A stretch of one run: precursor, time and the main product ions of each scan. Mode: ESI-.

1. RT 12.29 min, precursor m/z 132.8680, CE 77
(132.8681 999), (115.0036 24), (71.0142 13)

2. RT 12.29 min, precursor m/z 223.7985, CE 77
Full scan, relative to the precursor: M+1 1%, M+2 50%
(125.8999 999), (123.9023 953), (223.7985 196), (188.9998 51)

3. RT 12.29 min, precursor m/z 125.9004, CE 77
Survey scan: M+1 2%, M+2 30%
(125.9000 999), (40.7859 23), (86.5667 19), (60.6144 18), (124.1414 17), (60.6191 17)

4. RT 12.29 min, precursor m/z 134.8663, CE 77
(134.8657 999), (99.9259 117), (62.1067 12), (63.8586 12), (93.5851 11), (75.3748 11), (108.6044 10)

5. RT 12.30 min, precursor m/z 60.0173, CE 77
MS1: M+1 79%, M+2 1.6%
(60.0173 999)

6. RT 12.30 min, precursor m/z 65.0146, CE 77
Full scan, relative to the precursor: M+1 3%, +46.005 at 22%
(65.0146 999)

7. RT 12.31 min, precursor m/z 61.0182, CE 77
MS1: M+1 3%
(61.0182 999)

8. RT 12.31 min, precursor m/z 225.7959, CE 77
(125.9002 999), (127.8977 260), (123.9024 174), (225.7966 130), (156.1428 68)

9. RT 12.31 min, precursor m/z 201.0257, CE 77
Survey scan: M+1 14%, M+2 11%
(59.0139 999), (83.6929 115), (57.6844 115), (198.9514 112), (64.1369 109), (61.6285 96), (48.7134 96), (65.6452 91)

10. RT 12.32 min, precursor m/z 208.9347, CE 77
(65.9524 999), (104.3465 986), (160.5871 872), (155.3783 852)

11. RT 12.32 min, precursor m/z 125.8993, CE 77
(125.8999 999), (47.9721 21), (43.2684 19), (92.8190 19), (40.6158 19), (46.2955 19), (45.0342 17), (43.4872 17), (97.3494 17), (40.3388 17), (105.5981 16)

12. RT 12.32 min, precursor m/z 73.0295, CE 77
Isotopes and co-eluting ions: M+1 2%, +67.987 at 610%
(73.0296 999), (52.5016 58)

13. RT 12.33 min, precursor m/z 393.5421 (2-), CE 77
(708.1274 999), (84.2175 891), (741.1733 868), (90.2807 794), (136.9038 722)

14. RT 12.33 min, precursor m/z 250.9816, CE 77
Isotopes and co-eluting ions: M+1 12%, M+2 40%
(97.0674 999), (152.8138 995), (124.8699 988), (168.1135 917)

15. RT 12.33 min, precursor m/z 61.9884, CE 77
(61.9885 999), (45.9935 68)

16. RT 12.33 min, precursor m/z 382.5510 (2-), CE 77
(134.0473 999), (339.0781 271), (158.9254 242), (96.9698 195), (357.0905 144), (419.0455 109), (211.0019 106), (272.9570 106), (174.9810 101), (107.0366 98), (686.1400 86), (208.0387 66), (346.0569 54), (408.0120 53), (191.0120 35), (92.0254 33), (401.0394 33), (120.1857 32), (710.8420 31), (119.6583 30)

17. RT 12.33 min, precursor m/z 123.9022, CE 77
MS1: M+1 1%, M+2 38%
(123.9023 999), (94.0302 13), (89.9273 11)

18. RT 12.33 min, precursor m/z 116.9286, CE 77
(116.9287 999), (73.0296 537), (99.9259 352), (99.0087 46)

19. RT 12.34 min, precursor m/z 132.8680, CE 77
(132.8681 999), (115.0039 20), (71.0145 17), (131.0696 9)

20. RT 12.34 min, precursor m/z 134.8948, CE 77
(134.8948 999), (99.9259 124)

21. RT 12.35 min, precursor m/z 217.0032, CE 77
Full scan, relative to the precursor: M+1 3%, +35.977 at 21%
(59.0139 999), (174.9927 265), (116.9353 99), (136.6061 96), (77.2031 96), (180.2836 90), (111.7635 89), (159.5687 88), (60.2194 86), (179.4344 81)

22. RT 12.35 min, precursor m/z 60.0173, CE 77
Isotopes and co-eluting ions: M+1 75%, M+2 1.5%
(60.0173 999)

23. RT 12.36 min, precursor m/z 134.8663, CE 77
(134.8657 999), (99.9259 138), (44.0059 8)

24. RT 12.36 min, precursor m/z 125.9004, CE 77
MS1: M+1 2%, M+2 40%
(125.9000 999), (86.8728 23), (118.8720 18), (42.1369 18), (110.2990 17)

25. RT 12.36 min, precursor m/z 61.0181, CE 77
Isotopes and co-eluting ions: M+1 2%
(61.0182 999)

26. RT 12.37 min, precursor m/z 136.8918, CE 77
(136.8918 999), (99.9260 139), (94.9803 40), (83.9313 28)

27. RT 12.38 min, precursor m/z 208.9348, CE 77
(94.9740 999), (49.5794 941), (188.3484 907), (49.6201 843)

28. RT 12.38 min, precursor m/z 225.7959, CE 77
(125.9000 999), (123.9025 246), (127.8980 181), (225.7966 168), (71.9353 79)

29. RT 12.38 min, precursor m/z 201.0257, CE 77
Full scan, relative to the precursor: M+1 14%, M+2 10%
(59.0139 999), (49.6624 85), (125.7221 75)

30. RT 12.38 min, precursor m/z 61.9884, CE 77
(61.9885 999), (45.9935 67)

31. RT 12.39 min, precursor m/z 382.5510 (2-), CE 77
(134.0474 999), (158.9255 272), (339.0776 258), (357.0879 159), (96.9697 156), (211.0018 132), (419.0448 132), (272.9574 95), (107.0366 91), (686.1418 71), (408.0126 68), (174.9801 68), (346.0572 52), (254.9466 45), (208.0373 35), (92.0257 32)

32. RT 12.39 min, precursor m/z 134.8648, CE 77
(134.8657 999), (99.9259 118), (98.0679 7)

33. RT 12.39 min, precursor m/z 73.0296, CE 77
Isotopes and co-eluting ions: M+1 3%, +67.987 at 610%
(73.0296 999), (72.9931 70)

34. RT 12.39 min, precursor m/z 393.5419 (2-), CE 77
(708.1185 999), (685.3654 562), (107.7696 527), (88.4515 504), (113.6577 476)

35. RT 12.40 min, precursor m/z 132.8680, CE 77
(132.8681 999), (115.0039 38), (71.0141 11), (105.9958 11)

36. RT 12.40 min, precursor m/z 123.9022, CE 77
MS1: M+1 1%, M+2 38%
(123.9023 999), (94.0302 16), (89.9439 13)

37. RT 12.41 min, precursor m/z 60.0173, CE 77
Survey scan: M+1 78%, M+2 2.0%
(60.0173 999)

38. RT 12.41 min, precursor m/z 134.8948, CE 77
(134.8948 999), (99.9259 136), (104.0554 9), (51.0323 8)

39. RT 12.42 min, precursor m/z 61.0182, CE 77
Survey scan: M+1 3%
(61.0181 999)

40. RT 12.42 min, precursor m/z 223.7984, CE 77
(123.9023 999), (125.8999 784), (223.7985 178), (101.8689 55), (164.8729 49), (98.9693 48), (66.9638 45)

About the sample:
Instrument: Thermo Orbitrap Exploris 240
Sample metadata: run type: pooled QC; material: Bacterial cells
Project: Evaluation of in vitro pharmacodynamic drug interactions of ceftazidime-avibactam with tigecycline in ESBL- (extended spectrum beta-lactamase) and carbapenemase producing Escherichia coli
